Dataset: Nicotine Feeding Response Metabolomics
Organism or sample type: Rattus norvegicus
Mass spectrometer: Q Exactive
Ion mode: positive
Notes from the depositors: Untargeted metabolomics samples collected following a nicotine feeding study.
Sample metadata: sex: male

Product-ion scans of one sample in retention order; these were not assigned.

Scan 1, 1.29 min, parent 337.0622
337.0630|10000 317.0565|5322 204.0250|2549 289.0615|1631 203.0773|1619 279.0572|1500 132.0036|994 175.0462|823 138.0533|685 231.0563|644 265.0653|640 318.0605|566 146.0194|554 247.0675|523

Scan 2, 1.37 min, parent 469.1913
160.0607|10000 293.0983|6475 132.0660|2888 177.0876|870 294.1021|755 161.0641|561 247.0934|482 102.0552|325 86.0602|251 114.0553|154 133.0691|150 426.4068|114 88.0395|104 161.0582|103

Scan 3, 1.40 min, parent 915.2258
331.0454|10000 287.0556|3337 305.0663|1538 243.0659|1201 332.0494|1027 225.0551|673 349.0565|467 605.4827|450 403.2260|437 849.9907|428 175.0828|420 269.0450|407 250.8186|381 128.9770|361

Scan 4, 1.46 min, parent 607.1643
315.0807|10000 315.0668|4478 160.0608|1978 316.0677|1615 316.0864|1167 293.0984|1158 132.0659|533 271.0786|445 255.0463|425 289.0888|367 182.0427|349 317.0668|279 414.6692|265 380.9207|249

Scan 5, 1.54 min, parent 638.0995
160.0607|10000 293.0983|7427 132.0659|3193 294.1017|681 161.0640|674 347.0175|430 247.0928|278 114.0555|244 86.0603|204 88.0395|177 133.0693|164 102.0554|137 74.0603|107

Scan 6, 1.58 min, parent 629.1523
337.0626|10000 315.0803|1829 160.0606|1477 338.0657|1237 293.0982|957 204.0249|615 132.0659|488 203.0776|262 279.0571|258 316.0837|239 337.0839|198 581.3134|189 233.0515|184 138.0531|178

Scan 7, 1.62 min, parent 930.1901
293.0984|10000 160.0608|7075 132.0660|1383 294.1022|992 161.0641|676 347.0180|464 300.9786|249 689.1749|224 774.9283|210 855.7698|197 146.8723|185 241.1053|185 408.0368|184 114.9122|177

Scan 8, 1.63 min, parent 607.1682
315.0808|10000 315.0670|5083 316.0678|1821 316.0863|1503 293.0983|1405 160.0605|1100 132.0661|465 271.0782|398 317.0678|380 289.0879|311 255.0463|302 512.7542|255 247.9534|253 224.1133|251

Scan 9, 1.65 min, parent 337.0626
337.0630|10000 317.0564|4392 204.0249|2598 132.0038|1345 203.0777|1300 279.0566|1236 289.0616|1014 175.0459|708 138.0533|644 247.0673|607 265.0655|562 318.0604|479 233.0513|420 197.0778|401

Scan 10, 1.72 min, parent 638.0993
160.0607|10000 293.0983|6777 132.0660|3420 294.1018|855 161.0638|641 347.0179|485 247.0931|338 88.0395|284 133.0694|129 74.0604|111 409.7246|109 564.8896|105

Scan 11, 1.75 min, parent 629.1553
337.0627|10000 315.0802|2141 160.0607|1521 338.0656|1246 293.0985|757 204.0247|746 132.0663|451 279.0573|360 247.0668|272 132.0040|252 203.0777|230 555.7468|190 330.2601|182 280.8312|181

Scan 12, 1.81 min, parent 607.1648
315.0808|10000 315.0669|4443 316.0677|1462 293.0982|1426 160.0610|1417 316.0857|542 132.0662|408 289.0483|327 125.1566|316 294.9514|299 78.9595|271 71.0785|269 50.9052|228

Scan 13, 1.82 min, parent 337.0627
337.0629|10000 317.0564|4021 204.0248|2338 132.0037|1482 279.0565|1475 203.0773|1161 289.0618|963 233.0515|801 175.0461|616 247.0672|594 221.0880|541 146.0193|512 138.0531|506 160.0348|496

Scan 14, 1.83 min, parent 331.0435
287.0554|10000 243.0657|5923 225.0550|5366 331.0464|4653 305.0660|3325 56.9653|2722 269.0449|2688 199.0762|2125 261.0764|1637 288.0587|1354 181.0653|1129 125.1078|878 310.0711|857 164.0234|822

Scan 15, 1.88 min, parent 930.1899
293.0985|10000 160.0607|8755 132.0661|1782 294.1024|807 161.0640|353 788.7492|353 736.0967|335 782.1642|328 347.0175|323 455.3398|323 642.4446|316 247.0931|308 195.8427|296 195.1996|263

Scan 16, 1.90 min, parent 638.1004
160.0607|10000 293.0983|6880 132.0660|3501 294.1020|817 161.0640|729 347.0180|493 247.0928|384 88.0395|262 133.0694|173 60.0449|171 187.0531|163 303.0275|155 114.0554|146 134.0450|146

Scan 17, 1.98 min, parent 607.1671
315.0807|10000 315.0669|5034 160.0608|1760 293.0986|1593 316.0692|1423 316.0841|1410 275.0672|375 205.9824|364 175.0135|353 227.8266|344 307.8566|341 56.9598|329 128.0113|323

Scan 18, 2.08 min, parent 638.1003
160.0606|10000 293.0983|6704 132.0659|3035 161.0639|521 347.0173|477 294.1008|437 114.0551|279 303.0282|207 133.0689|201 247.0934|171 88.0394|163 567.9827|158 222.1187|152 129.9393|134

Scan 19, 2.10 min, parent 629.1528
337.0625|10000 315.0802|1930 338.0658|1577 160.0607|900 293.0980|742 204.0253|663 279.0564|383 203.0775|331 132.0658|305 337.0839|213 233.0521|191 247.0666|185 221.0869|157 278.7548|141

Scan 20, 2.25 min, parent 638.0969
160.0607|10000 293.0984|7642 132.0661|3213 294.1025|792 161.0643|677 347.0183|527 114.0552|466 247.0934|457 88.0397|274 303.0271|271 74.0604|204 544.0770|183 519.0602|168 102.0556|163

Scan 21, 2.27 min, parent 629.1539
337.0625|10000 315.0804|1599 338.0662|1170 160.0605|826 204.0252|711 293.0984|656 132.0661|393 279.0573|342 233.0512|254 247.0668|218 203.0774|211 339.0658|205 138.0529|203 337.0839|178

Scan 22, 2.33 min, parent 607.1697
315.0807|10000 315.0667|3396 293.0988|1586 160.0608|1421 316.0847|884 316.0690|803 317.0667|592 449.2306|526 460.1095|353 139.0385|338 446.7365|335 176.8934|323 181.1431|304

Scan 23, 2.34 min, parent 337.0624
337.0629|10000 317.0563|2915 204.0250|2607 279.0565|1874 132.0037|1461 203.0775|1104 289.0611|750 175.0460|718 247.0676|651 265.0654|648 138.0532|626 217.0565|598 178.0093|564 215.0878|516

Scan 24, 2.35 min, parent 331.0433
287.0553|10000 243.0656|7505 225.0549|5488 331.0461|4890 305.0659|3530 56.9653|3171 269.0448|2886 199.0761|2708 261.0762|1842 164.0233|1313 288.0591|1294 125.1077|1282 181.0653|1102 217.0865|1050

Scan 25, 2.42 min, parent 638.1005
160.0607|10000 293.0984|7700 132.0660|3040 294.1020|1109 347.0173|743 161.0637|546 247.0928|443 114.0554|274 88.0396|271 230.0228|209 393.9418|202 307.8357|199 344.8538|196 104.1131|195

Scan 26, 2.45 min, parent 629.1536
337.0625|10000 315.0803|2041 338.0659|1110 160.0607|673 293.0987|518 279.0574|443 204.0254|417 203.0775|365 132.0663|242 337.0837|226 132.0035|214 339.0690|158 247.0669|157 103.0587|135

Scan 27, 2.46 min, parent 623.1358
331.0451|10000 287.0551|3538 305.0655|1621 243.0656|1542 332.0488|1261 225.0551|1035 269.0451|637 261.0766|575 288.0590|547 199.0757|419 540.8884|382 505.3352|378 534.8788|368 483.3286|352

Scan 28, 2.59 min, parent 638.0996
160.0607|10000 293.0984|6440 132.0660|2959 347.0182|662 161.0645|605 294.1023|540 303.0283|358 133.0696|303 88.0395|255 423.8973|244 338.0807|232 113.1083|225 396.8458|221 277.2843|210

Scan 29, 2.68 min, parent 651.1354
315.0806|10000 359.0458|2996 316.0839|1353 513.0350|655 160.0609|580 554.2088|563 269.0474|561 92.1057|545 137.1303|520 547.7375|519 592.9537|502 223.0366|482 389.3178|478 139.0150|477

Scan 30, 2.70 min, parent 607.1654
315.0826|10000 315.0667|4363 293.0984|1370 316.0836|1306 160.0610|729 543.6549|638 482.1225|546 404.9268|505 354.9104|498 167.0399|492

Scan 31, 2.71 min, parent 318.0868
318.0883|10000 245.1074|2632 231.0554|2319 289.0615|2189 229.0498|1736 147.1414|1167 246.1118|1154 184.0471|1150 259.0787|1077 291.0688|1011 273.0400|942 291.0854|916 90.8963|884 72.0811|880

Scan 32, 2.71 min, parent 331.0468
287.0554|10000 243.0658|6855 225.0551|6733 305.0661|4290 269.0452|3262 56.9653|2859 199.0762|2148 261.0550|1638 261.0767|1327 181.0654|1157 164.0234|1004 125.1078|923 201.0553|852 288.0597|851

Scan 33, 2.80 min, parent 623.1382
331.0452|10000 287.0553|4395 243.0657|1840 305.0662|1544 269.0448|1304 225.0548|1298 332.0493|1204 261.0762|760 256.7097|632 527.5531|588 416.7238|577 355.2428|543 315.3603|540 167.0310|535

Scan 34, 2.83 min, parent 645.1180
353.0259|10000 354.0324|1337 371.0382|1246 309.0366|988 359.3780|951 465.7478|902 293.0989|898 114.0047|834 557.8871|801 257.2171|759 216.1087|729 101.1021|715 50.0397|543

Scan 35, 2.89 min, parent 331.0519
287.0554|10000 225.0550|7065 243.0657|6401 331.0530|5493 269.0448|3228 305.0662|3186 199.0760|2739 56.9653|2683 261.0762|1522 164.0235|1299 125.1077|1109 181.0654|1086 172.0286|847 288.0589|822

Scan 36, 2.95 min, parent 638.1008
160.0607|10000 293.0983|6680 132.0660|2281 294.1022|886 247.0937|621 347.0179|499 161.0644|392 114.0556|348 632.8923|294 195.9337|291 228.1142|267 68.9569|258 193.1267|244 165.9778|236

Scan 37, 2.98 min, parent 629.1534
337.0626|10000 315.0803|1912 338.0661|1199 160.0606|486 204.0253|408 203.0778|308 279.0565|270 316.0838|245 293.0980|226 132.0039|183 221.0878|181 337.0840|160 483.2152|115 132.0659|108

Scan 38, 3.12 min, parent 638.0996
160.0606|10000 293.0984|5601 132.0659|3206 161.0642|832 347.0179|704 294.1028|519 247.0924|441 519.9279|362 216.0266|353 315.8705|351 378.9598|338 121.9531|323 182.1081|305 88.0394|300

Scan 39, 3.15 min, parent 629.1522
337.0626|10000 315.0805|1859 338.0663|1052 204.0248|612 203.0774|433 279.0572|373 160.0607|373 316.0836|355 293.0986|268 247.0667|235 337.0840|178 221.0877|159 132.0036|141 233.0513|138

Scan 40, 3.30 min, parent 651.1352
315.0803|10000 359.0447|3157 316.0837|1035 269.0494|452 349.3159|266 551.1812|265 392.1317|259 404.9760|249 297.9532|246 299.1634|243 91.8919|243 318.3728|243 151.0882|242 290.2284|236

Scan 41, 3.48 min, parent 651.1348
315.0804|10000 359.0455|4104 316.0833|1284 269.0488|573 360.0465|439 556.2604|269 321.9713|258 300.2027|256 134.9554|255 461.0907|250 384.1714|224 94.0709|207 59.9461|195

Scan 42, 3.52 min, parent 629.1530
337.0626|10000 315.0802|1908 338.0658|1472 204.0247|727 247.0671|346 279.0563|328 160.0607|286 203.0775|278 217.0568|207 316.0834|199 221.0874|182 91.8911|159 132.0662|154 132.0037|129

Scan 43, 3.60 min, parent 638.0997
160.0607|10000 293.0983|5542 132.0659|1953 161.0639|1035 443.2641|550 127.8501|538 329.6902|527 176.0959|518 300.2122|506 96.1283|490 348.4153|476 243.1819|470 139.9636|455

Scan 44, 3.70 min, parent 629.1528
337.0626|10000 315.0804|1920 338.0663|1249 204.0249|568 279.0575|327 247.0672|233 233.0508|233 132.0036|172 221.0880|164 598.0733|146 170.8072|137 138.0530|136 220.1501|135 189.8641|125

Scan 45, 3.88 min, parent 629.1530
337.0627|10000 315.0804|1912 338.0663|1091 204.0250|376 337.0842|266 316.0847|224 160.0607|222 279.0571|200 217.0546|156 287.0234|155 247.0669|153 463.8826|147 132.0036|146 331.0424|144

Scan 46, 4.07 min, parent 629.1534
337.0627|10000 315.0797|1519 338.0663|1188 204.0249|536 203.0776|522 279.0564|414 372.3097|269 522.5589|268 157.9903|246 217.0561|241 247.0668|232 616.3580|229 310.9035|207 208.8022|200

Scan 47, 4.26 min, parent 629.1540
337.0625|10000 315.0804|2012 338.0663|1058 204.0249|714 279.0556|355 221.0881|339 247.0671|319 132.0036|308 389.2909|273 583.5933|270 627.5015|260 168.9202|222 315.3716|221 100.1399|208

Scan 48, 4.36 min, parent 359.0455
359.0450|10000 269.0491|3657 287.0589|1494 199.9913|1221 301.0390|901 204.0253|731 255.0335|617 257.0494|581 62.9823|562 132.0037|562 339.0380|540 270.0527|358 315.0550|338 134.0194|322

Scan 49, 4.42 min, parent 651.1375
315.0803|10000 359.0451|4304 316.0840|1467 301.0387|565 474.4525|446 320.6548|432 178.0630|404 518.0067|379 358.0835|375 110.9111|307

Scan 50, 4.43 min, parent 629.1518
337.0627|10000 315.0805|1724 338.0671|1456 204.0250|800 279.0565|466 91.8900|394 420.1724|349 271.0087|331 295.0108|316 306.1238|314 241.2025|310 190.9415|307 160.0605|306 343.0380|298

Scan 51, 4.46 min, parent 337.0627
337.0625|10000 204.0249|2186 132.0036|1414 279.0567|1317 203.0772|996 138.0531|809 175.0461|764 217.0563|556 221.0876|544 247.0665|532 146.0190|501 178.0092|428 160.0347|391 233.0513|332

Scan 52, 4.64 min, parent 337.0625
337.0626|10000 204.0250|2291 279.0566|1514 132.0037|1321 203.0773|1228 247.0669|766 233.0510|597 217.0565|591 178.0093|469 146.0192|456 175.0460|439 221.0876|428 138.0532|417 160.0349|391

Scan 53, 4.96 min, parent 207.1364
84.9599|10000 143.9973|4385 125.9866|2307 102.9705|1969 120.9812|942 167.0130|825 162.0074|508 149.0602|191 149.1331|148 80.9481|148 145.0005|115

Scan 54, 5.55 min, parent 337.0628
337.0627|10000 204.0250|1862 279.0567|1392 203.0777|1312 132.0036|1160 138.0529|770 175.0448|731 123.0808|609 122.0985|573 80.9481|531 303.2635|528 164.0297|522 110.0280|495 101.1336|452

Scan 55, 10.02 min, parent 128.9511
87.0042|10000 113.9641|4280 96.0095|1527 110.0204|936 86.0066|632 88.9528|598 77.9990|546 97.0078|347 111.9687|340 87.0554|302 98.0137|273 118.0354|199 100.0246|186 112.9670|156

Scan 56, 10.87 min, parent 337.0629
337.0627|10000 204.0250|3198 279.0570|1643 132.0035|1605 267.0457|1219 203.0771|1165 197.0770|861 247.0677|843 141.9982|837 233.0515|764 178.0088|717 221.0878|616 215.0876|602 320.1277|585

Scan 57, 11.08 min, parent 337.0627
337.0628|10000 204.0252|2908 132.0037|1741 279.0572|1515 203.0774|1493 175.0458|835 317.0564|806 221.0872|753 267.0465|732 143.1473|684 178.0094|643 197.0775|627 215.0870|604 138.0532|589

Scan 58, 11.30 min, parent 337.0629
337.0632|10000 204.0250|2529 203.0776|1835 279.0574|1597 267.0465|1376 215.0871|1355 197.0773|1278 247.0674|1011 132.0038|1003 217.0561|911 175.0461|862 265.0656|800 221.0878|770 311.0357|703

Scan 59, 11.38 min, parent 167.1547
84.9599|10000 102.9705|2327 167.1546|1702 120.9812|1099 143.9972|1027 125.9867|659 109.0651|481 128.0199|273 146.0301|228 81.0701|161 85.9633|148 56.9653|130

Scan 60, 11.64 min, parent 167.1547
84.9599|10000 102.9705|2166 167.1546|1460 120.9812|1040 143.9973|933 125.9867|522 109.0651|373 128.0197|286 146.0302|238 81.0702|182 56.9653|175 138.9920|112 162.0074|109
